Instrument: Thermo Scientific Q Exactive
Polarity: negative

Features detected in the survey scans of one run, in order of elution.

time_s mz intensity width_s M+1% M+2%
484 435.152 2.2e5 9 21 -
484 411.107 2.2e5 9 16 32
484 255.088 2.1e5 9 13 -
484 375.131 1.7e5 9 26 -
484 193.013 6.7e4 7 - -
484 193.910 5.0e4 107 - -
484 114.031 4.1e4 7 - -
484 177.905 3.9e4 70 - -
484 438.126 3.9e4 6 - -
485 106.041 2.8e5 110 - -
485 359.151 4.9e4 12 - -
487 235.953 2.8e5 67 - -
487 232.924 5.9e4 45 - -
488 148.906 1.1e5 32 - -
488 278.000 1.1e5 70 - -
488 96.977 7.0e4 76 - -
490 76.970 2.3e5 96 - -
490 79.939 5.7e4 9 - -
490 288.909 4.4e4 43 - -
491 281.107 9.0e4 16 - -
493 218.053 3.7e4 26 - -
493 187.087 3.6e4 6 - -
494 313.931 4.9e4 57 - -
494 112.015 4.9e4 103 - -
496 244.109 1.4e5 9 - -
496 199.058 4.9e4 19 - -
497 163.082 1.1e5 26 - -
499 183.092 4.0e4 12 - -
500 128.900 4.5e4 77 - -
500 125.944 4.2e4 32 - -
502 148.906 1.1e5 12 - -
503 123.858 4.7e4 15 - -
503 125.855 3.7e4 10 - -
506 174.036 1.5e5 18 - -
506 226.801 7.4e4 64 - -
506 232.979 5.6e4 60 - -
506 176.033 4.7e4 16 - -
506 172.088 4.4e4 12 - -
507 176.983 6.4e4 69 - -
509 74.961 5.0e4 70 - -
510 148.906 1.3e5 7 - -
510 140.964 6.7e4 18 - -
512 198.892 5.1e4 48 - -
512 235.068 3.6e4 10 - -
513 259.113 1.2e5 13 15 -
518 153.103 2.1e5 10 - -
518 176.002 1.7e5 13 - -
518 313.097 8.6e4 9 - -
518 229.072 4.8e4 10 - -
519 336.135 1.0e5 12 18 -
521 185.043 8.0e4 10 - -
522 150.948 5.0e4 66 - -
523 121.944 1.7e5 198 - -
523 103.006 1.3e5 7 - -
525 180.926 4.7e4 42 - -
525 108.937 3.6e4 47 - -
526 123.988 8.4e4 42 - -
526 90.971 5.0e4 32 - -
526 156.965 4.6e4 50 - -
528 249.051 1.1e5 10 - -
528 181.009 7.4e4 42 - -
528 157.872 4.3e4 49 - -
528 153.922 3.7e4 48 - -
528 256.995 3.6e4 16 - -
529 141.070 7.7e4 41 - -
529 206.045 6.9e4 10 - -
529 143.991 4.2e4 25 - -
529 134.061 3.8e4 29 - -
531 128.035 2.1e5 16 - -
531 132.982 7.1e4 30 - -
531 84.045 4.6e4 12 - -
531 236.992 4.5e4 44 - -
531 222.936 3.6e4 41 - -
532 153.103 1.1e5 12 - -
532 223.020 4.8e4 38 - -
534 186.103 3.2e5 110 - -
534 236.953 8.1e4 71 - -
535 105.989 3.2e5 84 - -
535 283.023 7.4e4 9 - -
535 72.009 7.0e4 87 - -
535 307.067 6.0e4 7 - -
537 285.085 2.8e5 11 15 -
537 225.064 1.7e5 7 - -
537 235.072 1.4e5 11 - -
537 161.035 7.2e4 94 - -
537 159.092 6.1e4 10 - -
537 168.041 6.1e4 100 - -
537 247.990 3.7e4 20 - -
538 142.066 1.6e5 11 - -
538 204.079 1.5e5 10 - -
538 299.070 1.2e5 11 - -
538 288.060 1.2e5 11 - -
538 158.939 1.1e5 31 - -
538 318.999 1.1e5 13 - -
538 407.172 8.9e4 10 - -
538 221.104 8.1e4 111 - -
538 487.112 7.9e4 8 - -
538 88.997 6.8e4 23 - -
538 164.035 5.6e4 11 - -
538 327.086 5.5e4 18 - -
538 99.020 4.8e4 107 - -
538 157.077 4.0e4 18 - -
538 241.056 3.8e4 7 - -
538 151.026 3.7e4 16 - -
538 332.915 3.6e4 11 - -
539 390.143 3.3e5 13 25 -
539 194.905 2.6e5 62 - -
539 429.154 1.4e5 10 27 -
539 239.059 1.1e5 11 - -
539 312.908 9.6e4 13 - -
539 117.928 9.5e4 52 - -
539 169.087 6.3e4 159 - -
539 217.835 6.2e4 87 - -
539 398.123 5.9e4 11 - -
539 320.997 5.8e4 16 - -
539 229.009 4.5e4 87 - -
539 258.921 4.2e4 7 - -
541 368.161 3.3e5 8 29 -
541 119.050 3.1e5 17 9 -
541 302.106 2.2e5 14 19 -
541 306.083 1.2e5 26 - -
541 158.061 8.3e4 31 - -
541 99.926 7.9e4 26 - -
541 123.945 6.9e4 17 - -
541 448.101 6.9e4 10 - -
541 348.139 6.6e4 11 - -
541 450.085 6.6e4 10 - -
541 314.905 5.6e4 8 - -
541 532.175 4.9e4 8 - -
541 327.181 4.7e4 16 - -
541 425.123 4.6e4 21 - -
541 304.033 4.6e4 16 - -
541 180.066 4.1e4 37 - -
541 571.187 4.1e4 7 - -
541 153.868 4.0e4 16 - -
541 157.024 3.6e4 27 - -
542 92.928 3.8e5 27 - -
542 322.060 3.2e5 23 17 -
542 109.040 3.0e5 87 - -
542 200.048 2.6e5 11 - -
542 203.175 1.5e5 14 - -
542 72.009 1.5e5 14 - -
542 202.991 1.2e5 11 - -
542 340.033 1.1e5 17 - -
542 115.920 1.0e5 11 - -
542 385.108 8.6e4 17 - -
542 330.918 8.0e4 14 - -
542 136.991 7.8e4 142 - -
542 202.045 7.6e4 13 - -
542 71.013 7.3e4 110 - -
542 445.091 6.7e4 10 - -
542 122.024 6.4e4 14 - -
542 89.051 6.2e4 42 - -
542 88.998 5.6e4 18 - -
542 145.050 5.6e4 30 - -
542 284.096 5.3e4 6 - -
542 367.106 4.9e4 11 - -
542 577.203 4.7e4 10 - -
542 433.135 4.5e4 16 - -
542 171.019 4.5e4 25 - -
542 200.119 4.3e4 52 - -
542 442.084 4.2e4 8 - -
542 183.102 3.6e4 23 - -
544 204.064 3.1e5 21 - -
544 118.066 2.3e5 17 - -
544 224.027 2.1e5 16 - -
544 124.984 1.8e5 13 - -
544 334.152 1.2e5 11 - -
544 146.061 9.4e4 24 - -
544 427.118 8.1e4 16 - -
544 391.125 7.1e4 16 - -
544 409.091 7.0e4 11 - -
544 338.037 6.5e4 17 - -
544 403.074 5.7e4 13 - -
544 248.973 5.7e4 109 - -
544 279.989 5.6e4 10 - -
544 411.141 5.5e4 14 - -
544 538.192 5.1e4 13 - -
544 342.028 4.8e4 13 - -
544 163.063 4.6e4 14 - -
544 345.027 4.6e4 10 - -
544 298.016 4.4e4 18 - -
544 188.905 4.2e4 90 - -
544 211.133 3.8e4 8 - -
544 447.087 3.6e4 10 - -
545 165.007 2.5e5 16 - -
545 249.049 1.5e5 18 - -
545 356.171 1.2e5 21 26 -
545 146.988 1.0e5 17 - -
545 203.868 9.2e4 23 - -
545 225.795 9.1e4 16 - -
545 262.048 8.0e4 20 - -
545 131.071 5.3e4 44 - -
545 187.107 4.8e4 97 - -
545 160.935 4.1e4 11 - -
545 209.949 3.9e4 13 - -
545 196.073 3.8e4 37 - -
545 118.927 3.7e4 11 - -
546 215.837 1.3e5 91 - -
546 123.858 9.6e4 33 - -
